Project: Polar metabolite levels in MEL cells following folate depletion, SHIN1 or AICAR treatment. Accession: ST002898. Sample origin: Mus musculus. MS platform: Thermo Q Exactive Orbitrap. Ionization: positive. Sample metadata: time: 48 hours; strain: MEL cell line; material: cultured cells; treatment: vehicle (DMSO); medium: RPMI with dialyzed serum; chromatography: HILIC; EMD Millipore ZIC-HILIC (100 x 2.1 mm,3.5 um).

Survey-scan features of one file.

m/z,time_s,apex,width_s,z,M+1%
118.066,234,3.3e6,10,-,-
150.113,234,2.4e6,14,1,9
218.085,236,1.1e7,16,1,10
239.064,236,2.4e6,14,-,-
271.093,238,3.9e6,17,1,15
310.114,238,2.6e6,17,-,-
343.064,241,3.5e6,50,-,-
120.066,241,3.3e6,10,-,-
338.109,241,5.1e6,30,1,13
180.087,244,2.7e8,11,-,-
215.103,245,2.1e7,39,-,-
249.072,245,5.6e6,20,1,10
157.097,247,2.0e7,23,-,-
118.066,247,4.4e6,14,-,-
284.061,247,2.8e6,30,-,-
252.108,251,8.1e6,19,-,-
120.066,251,4.7e6,10,-,-
112.051,251,3.4e6,13,-,-
105.063,252,3.9e6,11,-,-
99.055,252,3.5e6,13,1,6
185.101,252,2.5e6,16,1,5
181.090,254,2.1e7,34,1,16
301.103,254,9.1e6,17,1,14
118.066,254,4.5e6,9,-,-
180.079,254,2.3e6,24,-,-
161.056,255,8.6e6,14,1,5
368.136,255,4.8e6,13,1,14
302.071,255,3.3e6,15,-,-
203.053,258,4.5e6,16,-,-
386.147,258,2.3e6,11,1,12
185.092,259,1.0e7,9,1,6
141.114,259,5.1e6,7,-,-
187.072,259,2.6e6,9,-,-
162.076,261,4.3e6,41,-,-
130.050,261,4.0e6,20,-,-
200.120,261,2.3e6,27,-,-
257.077,261,2.0e6,23,1,12
143.082,264,2.2e8,18,1,7
136.062,264,5.5e6,13,1,5
125.071,265,8.0e6,18,-,-
